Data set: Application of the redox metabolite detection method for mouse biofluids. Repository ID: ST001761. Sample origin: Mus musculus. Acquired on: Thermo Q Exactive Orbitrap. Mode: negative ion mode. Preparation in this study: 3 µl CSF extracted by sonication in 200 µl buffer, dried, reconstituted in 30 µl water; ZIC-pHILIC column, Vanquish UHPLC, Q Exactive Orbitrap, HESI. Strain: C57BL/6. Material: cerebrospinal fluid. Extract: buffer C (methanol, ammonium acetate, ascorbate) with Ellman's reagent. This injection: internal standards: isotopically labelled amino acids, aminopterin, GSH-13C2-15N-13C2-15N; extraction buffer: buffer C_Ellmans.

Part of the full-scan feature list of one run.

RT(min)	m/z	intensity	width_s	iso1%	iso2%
6.57	330.053	6.6e5	3	-	-
6.57	363.000	6.0e5	3	-	-
6.57	228.017	5.9e5	3	-	-
6.57	416.955	5.8e5	3	12	-
6.57	112.990	5.7e5	6	-	-
6.57	193.011	4.9e5	6	-	-
6.57	261.985	4.8e5	3	-	-
6.57	278.001	4.1e5	3	-	-
6.57	232.978	3.9e5	3	-	-
6.57	107.993	3.6e5	6	-	-
6.57	121.001	3.2e5	6	-	-
6.57	283.270	3.1e5	52	-	-
6.57	76.972	2.9e5	15	-	-
6.57	292.969	2.9e5	4	-	-
6.57	365.982	2.4e5	3	-	-
6.57	394.710	2.3e5	3	-	-
6.57	398.964	2.2e5	3	-	-
6.57	227.009	2.1e5	3	-	-
6.57	410.967	2.1e5	3	-	-
6.57	151.042	1.9e5	117	-	-
6.57	277.948	1.8e5	3	-	-
6.57	168.085	1.8e5	51	-	-
6.57	233.986	1.8e5	4	-	-
6.57	222.986	1.8e5	3	-	-
6.57	423.004	1.7e5	3	-	-
6.57	335.024	1.5e5	11	11	-
6.57	277.980	1.5e5	4	-	-
6.57	242.083	1.5e5	18	-	-
6.57	379.014	1.4e5	3	-	-
6.57	408.067	1.3e5	31	-	-
6.57	199.995	1.3e5	13	-	-
6.57	531.952	1.3e5	3	-	-
6.57	300.042	1.1e5	3	-	-
6.57	301.016	1.0e5	3	-	-
6.59	256.241	2.6e5	67	-	-
6.60	353.045	1.6e5	10	-	-
6.62	124.995	1.2e6	6	-	-
6.62	394.999	9.8e5	4	13	-
6.62	395.007	7.0e5	3	-	-
6.62	143.110	6.6e5	31	-	-
6.62	129.027	6.6e5	5	-	-
6.62	161.013	5.6e5	15	-	-
6.62	198.000	4.9e5	6	-	-
6.62	135.033	4.3e5	19	-	-
6.62	115.078	3.6e5	11	-	-
6.62	518.974	2.7e5	15	-	-
6.62	197.983	2.2e5	8	-	-
6.62	258.000	2.1e5	3	-	-
6.62	405.037	1.1e5	28	20	-
6.65	130.017	2.7e5	70	-	-
6.65	177.095	2.4e5	109	-	-
6.65	166.058	1.5e5	33	-	-
6.67	282.257	1.7e5	66	-	-
6.67	96.979	1.2e5	103	-	-
6.67	171.105	1.1e5	127	-	-
6.67	269.253	1.1e5	69	-	-
6.69	339.207	2.0e5	52	-	-
6.70	143.001	4.3e5	25	-	-
6.70	231.986	1.1e5	3	-	-
6.72	94.982	2.8e6	6	-	-
6.72	91.024	8.4e5	13	-	-
6.72	163.064	8.2e5	10	9	-
6.72	75.010	4.5e5	9	-	-
6.72	101.026	3.5e5	6	-	-
6.72	243.067	1.4e5	16	-	-
6.77	394.951	1.4e6	3	14	-
6.77	322.009	4.8e5	20	20	-
6.77	276.002	4.7e5	21	-	-
6.77	153.995	3.0e5	4	-	-
6.77	394.933	3.0e5	8	-	-
6.77	165.022	2.5e5	52	-	-
6.77	306.976	1.3e5	7	-	-
6.77	514.039	1.2e5	15	-	-
6.79	278.018	2.6e5	17	19	-
6.80	111.011	1.1e6	6	-	-
6.80	135.974	1.0e6	15	-	-
6.80	138.022	5.6e5	13	-	-
6.80	229.001	3.7e5	18	-	-
6.80	115.006	3.3e5	4	-	-
6.80	115.079	3.3e5	4	-	-
6.80	253.222	2.7e5	52	-	-
6.82	398.965	1.2e5	6	9	-
6.82	426.946	2.3e6	6	16	14
6.82	138.989	2.1e6	6	7	-
6.82	169.995	1.8e6	12	-	-
6.82	260.998	7.0e5	6	14	14
6.82	350.983	6.5e5	6	15	-
6.82	275.985	4.4e5	6	-	-
6.82	812.940	3.7e5	6	-	-
6.82	148.997	3.7e5	7	-	-
6.82	153.995	2.5e5	4	-	-
6.82	121.002	2.3e5	4	-	-
6.82	184.965	2.1e5	6	-	-
6.82	193.012	1.9e5	12	-	-
6.82	231.016	1.6e5	17	-	-
6.82	196.983	1.5e5	6	-	-
6.82	98.745	1.5e5	6	-	-
6.82	278.001	1.5e5	6	-	-
6.82	222.987	1.4e5	4	-	-
6.82	154.966	1.3e5	6	-	-
6.82	423.005	1.2e5	6	16	-
6.82	415.017	1.2e5	6	-	-
6.82	379.014	1.1e5	9	-	-
6.85	229.991	1.4e6	6	15	9
6.85	178.996	7.9e5	13	-	-
6.85	276.994	4.5e5	6	-	-
6.85	321.992	3.6e5	6	13	12
6.85	303.981	3.2e5	6	16	-
6.85	273.982	3.0e5	6	20	-
6.85	330.054	2.8e5	6	-	-
6.85	410.969	1.8e5	6	-	-
6.85	261.986	1.7e5	6	-	-
6.85	151.984	1.6e5	6	-	-
6.85	531.954	1.4e5	8	-	-
6.85	297.053	1.4e5	48	-	-
6.85	332.069	1.2e5	9	-	-
6.85	197.982	1.2e5	6	-	-
6.85	232.978	1.1e5	6	-	-
6.87	89.026	1.2e6	6	-	-
6.87	242.033	9.3e5	15	16	10
6.87	289.034	5.6e5	16	20	-
6.87	99.010	5.5e5	17	-	-
6.87	101.026	3.6e5	17	-	-
6.87	151.029	1.7e5	15	-	-
6.89	333.025	1.4e6	15	14	1
6.90	111.011	9.3e5	6	-	-
6.90	115.078	4.1e5	21	-	-
6.92	426.946	2.6e6	3	16	15
6.92	229.991	1.4e6	3	10	8
6.92	198.994	6.2e5	70	-	-
6.92	260.998	6.1e5	3	16	13
6.92	350.982	5.1e5	3	-	-
6.92	115.006	5.0e5	9	-	-
6.92	276.993	3.4e5	3	-	-
6.92	121.031	3.3e5	21	-	-
6.92	321.991	3.3e5	3	16	-
6.92	273.982	2.8e5	3	-	-
6.92	275.985	2.6e5	3	-	-
6.92	275.018	2.5e5	3	-	-
6.92	363.000	2.4e5	3	-	-
6.92	330.053	2.1e5	3	-	-
6.92	303.980	2.1e5	3	-	-
6.92	261.985	1.9e5	3	-	-
6.92	279.238	1.9e5	52	-	-
6.92	365.983	1.8e5	3	-	-
6.92	520.973	1.7e5	3	-	-
6.92	381.977	1.6e5	3	-	-
6.92	398.964	1.6e5	4	-	-
6.92	278.001	1.6e5	3	-	-
6.92	87.887	1.4e5	4	-	-
6.92	228.017	1.4e5	3	-	-
6.92	423.005	1.2e5	3	-	-
6.92	154.988	1.2e5	12	-	-
6.92	326.194	1.2e5	3	-	-
6.92	531.954	1.2e5	3	-	-
6.92	200.022	1.1e5	4	-	-
6.95	319.993	2.4e5	22	-	-
7.00	91.023	9.4e5	17	-	-
7.00	87.010	6.0e5	19	-	-
7.00	166.057	1.6e5	25	-	-
7.02	76.971	2.7e5	18	-	-
7.02	237.129	1.1e5	57	-	-
7.04	395.004	2.2e5	3	-	-
7.05	152.991	1.6e6	9	-	-
7.05	229.989	1.2e6	3	12	8
7.05	394.942	5.2e5	3	-	-
7.05	394.995	5.1e5	3	-	-
7.05	350.979	4.6e5	3	19	12
7.05	311.174	3.5e5	69	-	-
7.05	428.937	2.7e5	3	-	-
7.05	276.990	2.7e5	3	-	-
7.05	812.931	2.6e5	4	-	-
7.05	321.988	2.6e5	3	-	-
7.05	275.982	2.5e5	3	-	-
7.05	273.979	2.4e5	3	19	-
7.05	303.978	2.1e5	3	-	-
7.05	275.016	2.0e5	3	5	-
7.05	365.979	1.4e5	4	-	-
7.05	398.971	1.1e5	4	-	-
7.05	261.983	1.1e5	4	-	-
7.05	531.948	1.1e5	4	-	-
7.05	228.015	1.0e5	4	-	-
7.07	157.126	7.6e5	27	-	-
7.07	122.087	2.8e5	17	-	-
7.07	116.073	1.5e5	15	-	-
7.07	223.032	1.1e5	37	-	-
7.10	105.021	2.7e5	69	-	-
7.10	152.983	1.4e5	23	-	-
7.12	87.010	6.1e5	6	-	-
7.12	112.990	2.9e5	26	-	-
7.14	394.996	9.7e5	3	15	-
7.15	138.989	1.2e6	6	-	-
7.15	255.236	1.1e6	93	19	-
7.15	135.973	1.0e6	4	-	-
7.15	229.992	8.4e5	3	12	-
7.15	394.947	8.3e5	3	-	-
7.15	396.978	7.8e5	4	-	-
7.15	143.110	5.4e5	4	-	-
7.15	138.022	4.3e5	4	9	-
7.15	350.984	4.0e5	3	-	-
